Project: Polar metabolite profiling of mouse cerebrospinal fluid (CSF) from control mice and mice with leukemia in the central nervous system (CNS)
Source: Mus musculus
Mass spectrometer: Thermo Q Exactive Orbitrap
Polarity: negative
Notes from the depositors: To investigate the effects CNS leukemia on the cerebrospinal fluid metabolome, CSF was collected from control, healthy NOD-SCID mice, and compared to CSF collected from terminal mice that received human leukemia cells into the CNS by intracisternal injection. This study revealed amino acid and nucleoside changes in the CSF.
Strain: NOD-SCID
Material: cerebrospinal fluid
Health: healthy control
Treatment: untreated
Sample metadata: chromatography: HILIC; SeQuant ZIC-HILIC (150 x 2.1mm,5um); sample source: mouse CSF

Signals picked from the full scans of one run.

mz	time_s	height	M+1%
77.013	632	7.3e5	-
181.062	632	5.6e5	-
647.006	632	5.5e5	-
439.035	632	5.2e5	-
232.015	632	4.9e5	-
453.994	633	3.5e6	13
165.029	633	2.5e6	-
437.019	633	2.2e6	-
76.012	633	1.8e6	-
341.073	633	1.8e6	-
456.993	633	1.7e6	-
185.004	633	1.5e6	-
207.005	633	1.4e6	-
118.051	633	1.1e6	-
649.022	633	9.0e5	-
260.041	633	7.4e5	-
369.047	633	7.3e5	-
164.035	633	6.9e5	-
534.970	633	6.1e5	-
212.057	633	5.7e5	-
118.023	633	5.7e5	-
147.019	633	5.5e5	-
96.978	633	4.4e5	-
207.051	633	4.3e5	-
175.051	633	4.2e5	-
247.031	634	6.0e5	-
110.025	635	5.0e6	-
228.997	635	1.5e6	-
337.048	635	7.7e5	-
163.051	635	7.0e5	-
112.040	635	6.9e5	-
222.041	635	6.0e5	-
310.989	635	5.8e5	-
379.033	636	5.0e6	13
193.035	636	4.5e6	-
325.078	636	3.8e6	12
114.020	636	1.6e6	-
436.976	636	1.5e6	-
378.037	636	1.2e6	-
276.073	636	9.5e5	-
232.046	636	8.0e5	-
285.025	636	7.5e5	-
257.982	636	5.9e5	-
145.062	636	5.5e5	-
117.039	636	5.1e5	-
602.988	636	4.8e5	-
444.060	637	6.5e5	-
109.041	638	2.5e6	-
205.035	638	9.6e5	-
194.046	638	7.9e5	-
166.015	638	7.0e5	-
291.072	638	6.4e5	-
181.062	638	5.0e5	-
210.041	638	4.7e5	-
185.009	638	4.4e5	-
257.030	639	2.2e6	-
307.067	639	2.9e6	14
302.052	639	2.8e6	16
228.052	639	2.7e6	11
184.025	639	2.1e6	-
426.983	639	1.7e6	17
242.031	639	1.5e6	-
251.041	639	9.8e5	-
223.025	639	6.2e5	-
307.031	639	6.2e5	-
177.031	639	6.0e5	-
409.032	639	5.9e5	-
193.992	639	5.4e5	-
350.042	639	5.1e5	-
335.026	639	5.0e5	-
178.992	639	5.0e5	-
391.100	639	5.0e5	-
295.885	639	4.7e5	-
312.094	639	4.4e5	-
387.042	641	2.0e6	-
410.988	641	1.4e6	18
408.972	641	7.7e5	12
369.032	641	4.2e6	14
140.012	641	1.7e6	-
337.041	641	1.4e6	16
105.015	641	1.4e6	-
142.981	641	1.3e6	-
105.016	641	9.2e5	-
393.039	641	6.4e5	-
305.033	641	6.0e5	-
211.025	641	4.6e5	-
348.058	641	4.6e5	-
96.977	641	4.6e5	-
234.062	641	4.3e5	-
385.027	642	3.3e6	13
349.041	642	4.8e5	-
203.001	643	1.1e6	-
160.062	643	5.0e5	-
141.997	643	5.0e5	-
307.008	643	4.6e5	-
570.989	643	4.3e5	-
105.015	644	2.0e6	-
198.986	644	1.4e6	-
137.036	644	6.8e5	-
280.978	644	4.4e5	-
396.972	646	3.3e6	13
363.026	646	2.1e6	14
365.017	646	1.4e6	-
363.021	646	1.3e6	-
86.025	646	1.3e6	-
376.998	646	9.7e5	-
246.030	646	8.8e5	-
255.015	646	7.3e5	-
474.949	646	6.9e5	-
131.016	646	6.6e5	-
241.035	646	5.8e5	-
304.992	646	5.5e5	-
350.073	646	5.5e5	-
144.997	646	4.8e5	-
556.974	646	4.7e5	-
362.029	646	4.4e5	-
322.031	646	4.4e5	-
166.054	646	4.2e5	-
586.984	646	4.2e5	-
107.024	647	3.4e6	-
187.025	647	1.7e6	-
366.010	647	1.1e6	-
362.971	647	5.5e5	-
169.014	647	5.3e5	-
131.035	647	4.4e5	-
137.024	647	4.3e5	-
437.038	649	5.2e5	-
105.023	649	2.7e6	-
407.084	649	2.4e6	20
290.020	649	1.3e6	-
104.990	649	1.1e6	-
476.939	649	9.3e5	-
179.008	649	9.1e5	-
199.991	649	9.0e5	-
320.031	649	8.8e5	-
274.981	649	8.7e5	-
153.019	649	7.6e5	-
194.947	649	7.0e5	-
130.051	649	6.9e5	-
264.073	649	6.0e5	-
292.068	649	5.6e5	-
200.986	649	5.1e5	-
327.036	649	4.7e5	-
115.040	649	4.6e5	-
145.062	649	4.5e5	-
357.021	649	4.2e5	-
247.027	650	2.9e6	9
333.060	650	7.6e5	-
291.017	651	4.9e6	10
219.032	651	3.4e6	-
348.026	651	2.9e6	-
105.015	651	2.7e6	-
318.015	651	2.0e6	-
78.959	651	1.3e6	-
215.033	651	1.0e6	-
218.035	651	1.0e6	-
231.015	651	6.9e5	-
378.962	651	6.4e5	-
90.752	651	5.9e5	-
345.058	651	5.7e5	-
347.007	651	4.9e5	-
365.054	651	4.8e5	-
455.050	651	4.8e5	-
335.063	651	4.5e5	-
158.046	651	4.3e5	-
237.025	652	2.8e6	-
414.053	652	1.4e6	-
482.060	652	4.5e5	-
236.041	652	4.8e6	10
453.033	652	1.7e6	24
334.019	652	7.0e5	-
408.060	652	6.2e5	13
421.043	653	2.6e6	-
378.049	653	7.9e5	-
161.046	654	2.1e6	-
391.032	654	9.8e5	-
522.976	654	7.9e5	-
319.031	654	6.6e5	-
139.051	654	6.3e5	-
454.066	654	5.9e5	-
219.051	654	5.8e5	-
243.015	654	5.7e5	-
460.900	654	4.5e5	-
403.033	654	4.2e5	-
233.030	655	7.8e5	-
134.046	655	3.6e6	-
452.050	655	3.3e6	19
392.028	655	3.1e6	-
321.047	655	2.3e6	14
206.031	655	2.2e6	-
393.068	655	1.7e6	19
451.053	655	1.1e6	-
507.044	655	8.2e5	-
162.041	655	7.6e5	-
197.996	655	6.7e5	-
183.030	655	6.1e5	-
125.002	655	6.0e5	-
221.030	655	5.8e5	-
389.074	655	5.6e5	-
313.020	655	5.4e5	-
